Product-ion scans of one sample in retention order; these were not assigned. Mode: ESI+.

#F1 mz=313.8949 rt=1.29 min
167.0103  19
175.1047  23
176.9954  23
190.9760  22
191.0998  22
203.9759  44
205.0337  19
205.9734  69
225.0855  19
232.8669  19
235.0434  20
241.8809  38
242.1103  19
243.8798  100
245.8842  23
250.8649  19
253.9762  20
258.9449  21
273.0960  19
276.9642  20
281.8698  24
311.9005  19

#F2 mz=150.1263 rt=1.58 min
104.0070  20
106.0669  14
116.9343  10
120.0840  18
121.0721  14
132.0831  19
133.0845  17
134.0962  100
134.1289  17
135.1051  71
136.1073  39
150.1247  44

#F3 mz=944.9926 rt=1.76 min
137.1278  13
151.0289  34
199.8639  23
199.8836  31
607.0197  31
621.1935  38
656.3795  20
706.6099  23
717.8270  26
742.0759  17
772.9782  26
803.8562  17
809.0953  16
813.9539  22
851.9749  23
936.6586  21
941.5619  18
944.9917  100

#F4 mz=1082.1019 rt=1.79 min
116.0600  14
117.0699  7
144.0801  100
146.0808  11
161.1062  78
162.1085  18
163.1136  5
166.0445  5
257.0649  10
585.9068  5
852.8292  6
903.6925  9
923.0530  5
944.0129  5
944.0613  3
988.7385  4

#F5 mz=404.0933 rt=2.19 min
133.0317  15
136.0612  100
137.0673  12
142.0822  16
167.0720  19
173.0827  14
192.0307  12
242.0173  17
243.9811  19
251.0949  12
257.8378  14
257.9561  17
261.0530  15
272.1429  20
282.8942  13
295.0388  12
317.1096  19
319.1898  11
339.1441  19
342.1819  12
356.1302  13
357.2277  11

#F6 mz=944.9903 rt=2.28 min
115.0332  25
241.1974  9
292.9435  17
324.2156  17
408.1822  17
551.2173  9
658.8958  15
689.9293  16
690.1332  13
690.1959  24
694.9147  18
757.9087  11
822.7272  29
832.0925  13
873.9449  23
906.8774  17
928.0118  10
944.9963  100

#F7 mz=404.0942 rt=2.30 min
97.0268  13
98.0304  12
112.9975  11
129.0632  13
134.9229  11
136.0614  100
136.8181  11
137.0580  14
167.0771  11
212.9810  10
222.1005  11
223.0328  15
232.9882  12
246.8930  11
264.9744  11
269.9705  12
272.9938  10
288.0995  12
297.0384  13
322.0655  14
323.2381  11
346.9065  11

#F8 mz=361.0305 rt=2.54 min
120.0778  9
141.1018  12
148.0734  23
158.9268  11
159.0798  10
160.9225  11
161.0816  12
166.0293  13
166.9409  10
188.0609  10
193.0221  10
199.9204  11
208.0952  10
211.9704  10
213.0101  11
225.0944  14
226.9916  77
228.9912  100
229.9915  14
294.9944  11
308.0985  12
338.9023  11

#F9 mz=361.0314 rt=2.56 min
117.0549  8
120.0568  8
124.0397  8
130.0441  8
140.0659  8
147.0592  8
148.0739  32
171.0049  9
174.9888  9
211.9716  9
212.9724  11
213.9639  9
218.0883  9
226.9195  9
226.9905  60
227.9429  9
228.9897  100
229.9935  13
237.0982  9
270.1080  8
270.9978  8
335.8318  9

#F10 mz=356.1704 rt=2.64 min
108.0539  17
117.0742  18
134.0573  25
137.0439  17
148.0744  26
156.0843  17
161.0762  17
167.0050  18
177.9735  21
179.9917  16
194.9345  18
211.9685  18
222.0975  17
223.0565  16
226.9918  100
227.9938  16
231.0904  16
247.0837  16
263.9484  16
272.9411  17
297.0314  20
310.1592  17

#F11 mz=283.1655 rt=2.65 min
107.0468  9
108.0850  9
112.0876  9
134.9390  9
136.0602  22
164.0961  9
165.0535  10
178.0840  22
178.9093  9
194.1041  28
207.1120  11
209.1267  100
210.1322  20
223.1061  10
223.1435  18
224.1510  24
233.0610  10
235.1117  15
237.1133  11
252.0701  9
253.1168  18
283.1653  10

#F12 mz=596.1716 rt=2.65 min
145.0460  16
163.0589  15
228.9895  15
276.0405  13
303.0884  14
310.0716  11
341.1442  12
353.0868  11
364.0606  12
434.0969  17
435.1093  14
440.6814  12
450.2921  20
515.1484  14
531.6160  16
543.5252  12
546.1126  16
556.1060  14
557.7780  17
580.2314  15
587.1937  12
596.1753  100

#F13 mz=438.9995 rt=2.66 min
116.0729  13
139.0267  13
148.0744  13
164.9981  20
168.9912  9
219.9996  14
224.1367  11
226.9907  100
227.9894  20
228.9894  72
229.9951  21
238.9032  8
238.9986  13
248.0718  10
278.9214  13
284.1406  10
298.1094  10
304.9102  12
308.8707  10
341.0189  12
363.1763  9
421.1868  10

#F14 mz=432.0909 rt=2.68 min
97.0287  41
119.0341  10
130.0463  8
136.0621  100
139.0406  24
149.0472  8
157.0980  8
173.1272  9
185.0572  8
185.1628  8
187.1423  17
194.1047  9
203.1014  9
213.0363  9
215.0978  9
276.1304  9
278.1477  10
304.0388  10
312.0479  8
365.0032  9
374.1624  8
389.0988  9

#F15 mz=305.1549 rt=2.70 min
116.9904  16
124.0021  16
128.0772  17
136.9277  16
138.0337  17
148.1231  18
149.0133  18
150.0817  14
157.9049  15
160.1006  24
168.9268  17
169.0134  16
169.0509  15
178.0853  19
181.9893  13
198.0396  14
204.9977  14
222.0563  16
228.0242  15
242.0391  14
288.0897  15
305.1582  100

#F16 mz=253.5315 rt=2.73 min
97.0279  19
110.0637  20
118.9234  31
132.0420  21
136.0606  100
136.9292  48
140.0211  24
153.0954  19
154.9414  36
170.9919  35
172.9526  19
175.1152  19
176.0831  20
184.0569  19
188.0827  21
188.9708  20
196.9482  19
212.9404  18
214.9527  23
218.9502  22
219.0356  20
228.9777  27

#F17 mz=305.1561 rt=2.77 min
98.9871  12
100.0731  11
110.0721  17
119.0529  10
120.9605  10
135.9745  10
136.0766  9
142.0846  9
150.0939  10
157.9874  10
175.0310  12
176.0779  12
183.0513  13
186.0658  10
188.9736  10
204.1011  9
232.1538  9
240.1078  11
267.9602  11
278.9018  10
281.0130  10
305.1572  100

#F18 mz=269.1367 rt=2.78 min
95.0628  25
99.0445  19
103.0574  18
107.0819  16
112.9532  15
114.0621  17
120.0866  22
130.0651  100
133.9712  17
134.9438  19
141.0309  14
148.0822  19
151.0414  16
152.9527  16
154.0450  16
159.0950  15
161.0608  14
175.0705  19
175.0889  16
182.1128  14
196.0701  17
204.0605  15

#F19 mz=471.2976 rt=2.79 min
93.0730  14
110.0678  14
127.0344  15
136.0698  14
147.1088  14
153.1006  14
168.1054  14
188.9875  13
192.1024  100
193.1107  20
194.1022  15
197.1222  18
205.0492  14
229.1165  14
235.9599  13
263.1774  66
264.1042  14
264.1794  31
309.0953  13
356.4125  17
439.1088  16
471.3005  16

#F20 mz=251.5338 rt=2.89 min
104.0151  16
105.0708  50
108.9599  16
111.0442  22
115.9564  17
125.0569  18
132.0283  22
134.0931  27
141.0313  20
150.9509  21
155.9130  16
157.0513  18
163.0434  18
165.9549  16
170.9581  38
171.0641  100
179.0426  16
179.9999  18
202.0959  18
203.0873  16
234.0741  19
234.1381  18

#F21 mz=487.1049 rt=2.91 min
130.0486  2
158.0898  3
173.1300  3
207.1089  2
211.0568  17
212.0608  6
215.0979  2
244.0900  2
247.1246  2
255.0468  100
256.0524  13
257.0562  4
273.0564  3
282.1551  2
309.1335  2
316.0865  2
336.1346  2
349.1339  2
354.1381  2
412.0033  2
428.1553  2
430.1673  2

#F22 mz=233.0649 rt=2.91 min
97.0304  36
101.0612  9
102.0618  6
107.0490  6
111.0448  100
112.0489  12
112.9934  7
113.0590  7
115.0729  11
119.0833  6
121.0327  6
123.0200  6
125.0210  6
129.0565  6
139.0385  23
143.0702  37
157.0258  8
157.0493  12
164.0709  6
171.0668  28
177.1119  6
186.1161  8

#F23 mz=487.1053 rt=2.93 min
116.0700  1
143.0742  1
171.0596  1
180.0347  1
183.0782  1
189.1023  1
211.0565  13
212.0634  2
227.0245  1
253.0976  2
254.0746  1
255.0465  100
256.0490  12
257.0568  3
273.0574  2
292.1302  1
299.1706  1
323.1812  1
406.1130  1

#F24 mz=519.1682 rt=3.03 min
97.0366  2
107.0448  2
113.0611  2
127.0011  3
139.0362  4
179.0290  3
197.0416  100
198.0446  14
212.1281  2
215.0509  4
231.1663  2
238.8420  2
239.0507  39
239.8149  2
240.0550  4
264.0974  2
271.0312  2
271.0778  40
272.0818  5
273.0821  3
316.0934  2
360.1490  2

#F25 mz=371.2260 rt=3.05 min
101.0750  17
115.0867  27
128.0771  15
129.0622  20
139.0404  16
147.0438  17
156.0422  18
157.1355  32
159.0221  15
160.0754  16
162.0834  17
175.0479  28
183.1427  15
193.0498  18
197.9975  16
206.0476  18
226.0658  18
236.1583  17
241.0064  100
242.0204  15
330.1519  15
348.0827  18

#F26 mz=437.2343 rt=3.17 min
115.0439  12
126.0558  13
137.0440  12
145.1060  11
159.0823  11
164.0325  12
176.0724  11
182.0455  11
192.0307  12
201.9684  11
253.0792  13
276.0572  11
299.1206  11
309.1822  11
339.1330  11
342.1449  10
345.1554  10
365.0411  11
425.1705  13
431.7244  12
435.1978  11
437.2324  100

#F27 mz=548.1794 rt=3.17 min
165.0894  24
175.0809  22
182.0481  24
183.1507  21
235.1165  34
249.1089  21
272.1232  22
300.1551  22
304.1150  35
316.8226  23
318.9907  28
348.1427  25
404.0073  23
427.1031  22
436.1567  27
437.1293  21
437.1682  25
454.1677  100
468.0965  22
472.1948  28
487.1432  22
548.1751  24

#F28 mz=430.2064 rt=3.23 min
117.0916  15
120.0832  14
142.0870  13
170.0798  14
173.1274  13
175.0389  13
183.1070  20
183.1536  13
187.1407  14
213.2165  13
215.1369  14
215.2235  13
216.1383  14
225.1085  13
252.1495  13
299.0934  13
312.1833  100
313.1797  25
343.0625  13
357.0550  14
376.0398  13
430.2083  88

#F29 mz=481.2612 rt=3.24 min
113.0696  19
120.0809  21
128.0322  20
130.0562  20
146.0450  18
191.1109  18
202.0762  20
205.0718  18
232.1326  21
258.0010  26
288.0222  22
307.1004  19
312.0990  19
318.1065  22
330.0472  21
332.1584  18
342.0496  20
350.1057  21
381.1975  20
429.1430  24
442.1539  19
481.2641  100

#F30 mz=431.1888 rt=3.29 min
107.0531  24
126.9647  18
155.1262  18
157.0557  22
187.0743  19
192.0694  19
199.1052  18
215.1375  30
219.0798  19
225.0735  19
227.0880  100
229.0831  30
250.0585  21
252.9337  21
255.1414  18
272.1332  19
273.7047  22
281.0663  19
293.8743  20
337.0948  22
343.0845  24
376.1053  21

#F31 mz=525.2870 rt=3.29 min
120.0843  19
169.1052  18
173.0880  15
199.0631  19
201.1431  17
213.0712  17
217.1107  18
241.1394  17
275.0563  28
284.1274  16
287.0679  24
302.0398  19
326.0424  16
326.1790  16
350.1689  16
360.0734  20
360.8555  18
374.0701  18
378.0104  16
393.1647  16
400.1566  17
525.2867  100

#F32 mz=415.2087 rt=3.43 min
111.0451  22
121.0612  21
121.0962  21
147.1099  20
156.0671  21
162.1012  21
177.1000  24
185.1629  23
186.0957  22
210.9703  21
219.0967  100
228.0962  22
236.0391  31
237.1136  35
257.1099  21
267.0911  20
269.9478  23
274.0407  23
282.9981  21
285.0542  27
329.0789  22
403.2080  22

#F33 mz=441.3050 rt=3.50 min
135.1243  24
143.1208  21
149.0887  25
155.0842  21
157.0733  20
165.0999  21
166.0652  19
183.1106  19
185.1619  100
187.0363  18
187.1207  19
213.1565  59
227.1746  18
237.0310  19
239.1468  18
245.0768  21
268.9778  18
271.1199  21
288.0831  20
313.1606  20
323.1026  19
422.2175  19

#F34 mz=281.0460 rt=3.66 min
169.0766  5
170.0824  18
184.1000  4
195.9752  4
207.9753  24
208.9769  7
209.9726  35
210.9767  4
220.9816  5
221.9899  11
222.9877  7
223.9888  10
224.9931  8
233.9917  4
234.9914  8
249.0004  9
250.9986  19
263.0191  4
264.0255  65
265.0246  18
266.0229  100
267.0264  15

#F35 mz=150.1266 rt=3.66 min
91.0527  14
94.0623  13
104.0476  10
106.0659  20
107.0674  11
108.0809  10
108.9911  10
109.1220  9
110.1013  11
116.9314  10
117.0592  13
120.0806  24
120.9495  4
121.0822  6
122.0947  20
129.0700  12
134.0956  60
135.1041  100
135.9628  4
136.1053  21
145.0773  5
150.1248  30

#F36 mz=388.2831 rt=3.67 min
109.0285  11
111.0409  12
112.1108  12
113.1170  11
138.1258  12
143.0802  13
149.0254  11
151.0511  12
157.1005  11
158.9493  12
170.1528  11
179.1118  14
186.0766  11
212.1734  18
216.1767  13
249.9263  12
279.1643  12
286.1740  12
311.1276  11
337.0071  11
370.2760  34
388.2845  100

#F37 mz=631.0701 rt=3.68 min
136.0782  29
137.0474  18
158.9931  13
159.0473  13
163.0637  20
174.0818  15
195.0349  21
197.0487  23
212.1714  47
227.0155  17
228.0125  43
229.0222  100
260.9921  17
263.1177  16
275.0100  16
294.8646  13
306.9849  18
394.0532  13
395.1048  17
446.1299  14
567.1144  13
631.0743  21

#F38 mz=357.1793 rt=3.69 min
121.1072  16
163.0401  16
177.0642  17
181.1150  16
195.0292  16
197.0885  15
203.0808  20
243.1047  19
253.1355  15
268.1166  17
269.1270  100
271.1059  41
278.1396  19
289.1161  16
291.1208  16
292.1256  21
311.1781  21
312.1809  18
314.9870  19
321.1598  26
322.1771  15
339.1735  38

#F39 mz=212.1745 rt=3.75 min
104.0517  35
119.0587  27
131.0601  58
133.0735  47
144.0595  29
145.0752  64
146.0716  37
147.0676  20
152.1420  100
153.1445  37
159.0759  26
160.0858  51
170.1527  40
173.0961  29
173.1298  20
174.1018  54
178.0241  32
188.1151  45
198.0370  21
201.1181  42
206.0506  21
209.9766  26

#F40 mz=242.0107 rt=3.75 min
109.9906  17
116.9989  16
133.0570  16
139.0127  18
141.0521  18
146.0714  100
152.0629  16
157.1055  16
160.0851  68
161.0930  45
162.0960  19
166.0703  17
174.9045  16
179.0771  18
184.1703  18
197.9835  17
210.9644  18
224.9911  41
226.9861  64
235.0555  16
240.0130  37
242.0116  46

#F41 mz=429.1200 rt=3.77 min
104.1064  9
122.0638  10
130.0826  9
160.0872  14
169.1352  10
187.1105  15
188.1163  90
189.1201  40
189.9514  10
208.0692  9
257.0649  10
262.1280  9
269.0589  9
277.1461  14
291.1002  11
326.2398  9
333.1795  25
348.1991  9
364.1602  10
388.1335  9
427.1259  87
429.1248  100

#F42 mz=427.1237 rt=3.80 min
95.0881  12
97.0621  14
101.0250  12
133.0960  13
162.0581  13
188.1196  100
194.0992  13
213.0479  13
222.9230  12
236.1662  16
238.0798  12
243.8382  13
254.0106  19
255.1097  13
281.0696  15
330.2170  12
332.1656  13
332.8769  12
333.1826  20
348.1989  26
412.0961  12
427.1245  73

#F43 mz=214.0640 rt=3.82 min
121.0918  22
133.0759  44
145.0654  34
146.0777  40
147.0796  24
152.1431  52
153.0216  25
153.1439  30
159.0804  52
160.0877  74
167.0961  59
170.1525  63
175.1101  56
188.1185  100
189.1236  46
191.0283  21
193.0460  34
206.0488  36
207.0504  36
211.9766  30
212.1733  45
214.0656  31

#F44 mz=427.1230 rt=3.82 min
144.1033  14
146.0666  14
149.1323  13
182.0805  16
187.1151  13
188.1168  100
189.1244  14
190.1294  13
223.0984  14
254.0110  20
265.1366  13
269.0559  13
276.1202  14
283.1153  14
288.0896  14
319.1793  25
324.1442  13
333.1844  26
344.7343  15
348.2112  22
365.1821  13
427.1271  92

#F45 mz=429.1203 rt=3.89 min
115.0867  5
122.0603  6
150.0551  16
160.0851  9
174.1060  6
187.1075  8
188.1171  100
189.1237  23
254.0126  7
287.1479  6
312.9662  5
319.1794  7
324.0474  5
333.1819  10
334.1850  7
335.1884  7
348.2035  16
389.1774  5
412.1006  5
414.0923  7
427.1252  68
429.1219  51

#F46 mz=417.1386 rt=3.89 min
108.0788  16
118.0885  15
135.0039  14
136.0770  15
153.1324  14
172.9650  16
174.0992  18
183.1481  14
194.0798  15
229.1463  18
239.0696  15
243.9873  16
258.0445  18
267.1697  31
273.1880  14
304.0542  100
304.1438  21
305.0521  19
306.0507  36
315.0893  18
319.0903  15
415.1043  30

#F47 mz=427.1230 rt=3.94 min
46.9703  3
113.0780  3
120.0794  3
160.0867  10
187.1086  15
188.1180  96
189.1228  30
222.1274  3
271.0509  3
277.1397  4
278.1611  3
285.7972  3
319.1751  6
325.0047  3
333.1800  13
334.1829  3
347.2000  4
348.2041  19
412.1001  8
414.0970  10
415.1041  4
427.1247  100

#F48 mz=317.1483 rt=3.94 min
95.0939  7
115.0559  9
117.0679  7
135.0670  15
141.0002  8
148.0787  10
156.0815  6
166.0822  8
169.1026  7
170.0584  10
182.0959  13
194.0809  11
220.9832  100
221.0775  7
221.9866  13
222.9827  48
229.0259  6
229.1283  12
286.1876  6
299.9005  32
301.8985  28
302.8999  16

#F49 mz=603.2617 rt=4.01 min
205.0633  6
209.0718  8
210.0839  6
218.0914  6
270.9233  6
290.1303  6
301.1138  7
313.1259  100
313.2799  6
314.1280  10
314.6764  6
315.1286  17
326.1972  6
334.1237  6
339.0491  6
359.7301  7
400.1171  6
406.0024  6
419.3965  6
462.1012  6
466.3248  6
582.2476  6

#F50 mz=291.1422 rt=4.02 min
101.0590  31
105.0692  14
108.0810  15
117.0701  19
119.0812  14
124.9880  15
131.0264  16
132.9928  14
142.0663  27
144.0939  16
157.0333  14
167.0156  14
170.0588  100
182.0242  15
183.0352  16
188.0405  25
191.1382  15
202.0451  16
206.0601  27
207.1462  17
224.0607  20
287.2122  16

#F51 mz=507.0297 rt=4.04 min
101.0209  9
109.0638  8
120.0797  8
125.0591  8
129.0654  8
152.0506  8
188.1127  11
222.0620  9
249.1113  8
252.0174  12
253.1837  8
257.1703  8
277.0667  8
294.2052  9
313.1246  10
382.0840  10
407.2420  14
432.1091  9
439.1331  8
505.0387  37
505.1518  9
507.0327  100

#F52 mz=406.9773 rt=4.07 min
112.1119  20
113.1352  7
114.9522  9
130.1215  100
131.1243  12
137.0976  7
158.0574  7
167.0900  8
168.0922  7
211.0714  7
243.0308  7
249.9893  7
265.9603  7
275.8620  21
277.8626  34
278.1101  7
279.0845  7
279.8577  15
315.1187  7
319.1863  7
404.9806  25
406.9809  30

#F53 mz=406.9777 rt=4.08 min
112.1125  46
120.0844  14
130.1223  100
145.0678  14
157.1007  16
164.0735  13
166.0781  17
178.0721  13
210.0522  14
219.1036  13
238.0585  13
253.0162  14
266.0774  13
268.0613  14
269.9120  14
275.8674  41
277.8661  41
279.8609  17
306.0897  14
404.9829  18
405.2148  14
406.9783  53

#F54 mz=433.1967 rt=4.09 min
123.0819  19
131.9644  20
137.0458  100
148.8288  20
164.0649  33
170.0565  21
171.0025  19
171.0493  22
175.9697  20
177.0008  23
181.1473  19
188.1293  21
195.0308  30
196.0387  19
197.0448  27
228.0108  64
241.1088  51
258.1034  32
290.1134  21
306.2083  19
345.1596  19
349.1723  45

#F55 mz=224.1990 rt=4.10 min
93.0691  11
108.0913  11
119.1233  11
131.0173  12
146.0774  17
148.0577  12
158.1275  10
159.0774  11
166.1587  16
167.0053  12
172.9598  11
174.1017  21
175.1092  21
182.9140  12
184.1668  17
188.1170  23
195.0126  11
201.1804  12
208.2062  26
210.1866  14
222.0726  16
224.1994  100

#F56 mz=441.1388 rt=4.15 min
117.0572  18
129.0615  22
131.0902  23
175.0653  24
188.1117  20
189.1173  28
201.1245  24
202.1342  29
203.1410  26
213.0222  20
214.0922  21
232.0023  19
258.0938  19
260.0382  19
265.0703  22
283.1222  20
314.1753  19
325.1234  19
335.1467  19
362.2181  20
439.1577  35
441.1403  100

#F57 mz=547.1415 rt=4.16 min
107.9673  20
136.0767  19
197.0421  100
198.0498  21
228.9839  18
229.2008  19
257.0685  20
259.0859  17
278.1015  17
284.0740  17
311.1148  17
339.0125  19
341.0618  25
364.1182  22
375.0719  17
386.0276  17
444.1231  17
467.6925  19
510.3609  17
515.1136  65
516.1156  21
547.1368  40

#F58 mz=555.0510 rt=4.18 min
98.1002  10
110.0326  12
137.0465  36
157.0324  14
169.0183  17
175.0447  17
187.9930  10
195.0362  22
197.0481  14
198.0483  11
229.0195  100
248.1617  10
250.0778  10
252.1751  10
289.1462  10
321.1347  13
359.0135  10
449.2423  10
460.9686  11
480.2009  11
490.2442  11
552.2891  12

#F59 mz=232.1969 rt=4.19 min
91.0548  3
111.0460  3
138.1248  5
147.0401  3
187.0745  3
188.1758  3
188.7769  4
194.1889  5
195.1783  9
196.1630  3
201.1776  3
205.0378  3
206.0450  3
206.1873  3
208.2038  10
209.1948  100
210.1842  9
211.1867  4
221.0653  3
223.1912  23
230.1962  3
232.1985  7

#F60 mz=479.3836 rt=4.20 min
169.0536  8
214.1563  9
218.0297  8
222.1395  9
226.1828  8
237.0809  8
238.0125  9
248.1365  9
249.1093  10
282.0484  9
283.9836  8
314.8672  9
319.1299  8
333.1968  8
389.1308  8
403.1364  8
443.3621  9
444.4043  8
461.2205  8
461.3718  38
477.2974  8
479.3876  100

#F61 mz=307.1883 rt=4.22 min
92.0582  14
109.0644  47
109.1013  100
110.0708  15
110.1058  26
113.0971  17
123.0863  15
127.0365  23
127.1145  22
133.0685  18
137.0580  36
137.0930  22
153.0856  13
155.0865  13
155.1097  15
162.9994  13
175.0811  13
176.0831  15
200.9264  18
231.0695  16
263.0926  13
305.1526  16

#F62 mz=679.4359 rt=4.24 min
106.0465  15
130.0532  15
137.0534  13
139.0305  16
158.0874  14
219.0858  14
225.0706  14
242.1227  14
293.1993  14
337.2192  15
339.2675  15
373.1578  15
374.1896  14
379.1025  14
410.0705  14
430.0641  17
516.1568  17
531.8966  14
570.1136  16
626.7123  19
642.2825  14
679.4370  100

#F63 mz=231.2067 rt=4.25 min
100.9590  10
119.0442  9
123.0796  9
128.9842  9
133.0226  10
135.1163  9
136.0279  10
138.0758  9
161.0438  9
161.1297  10
171.0232  11
194.1864  9
196.1759  9
201.0420  9
208.2038  14
209.1940  10
212.9434  10
222.2013  17
223.1906  9
224.1981  30
225.2073  9
231.2041  100

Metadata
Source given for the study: Scleractinia
Acquired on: maXis
Preparation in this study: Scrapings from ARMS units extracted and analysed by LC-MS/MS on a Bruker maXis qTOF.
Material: ARMS unit scrapings
Setting: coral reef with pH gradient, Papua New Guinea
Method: maXis qTOF LC-MS
Data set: Papua New Guinea pH gradient ARMS
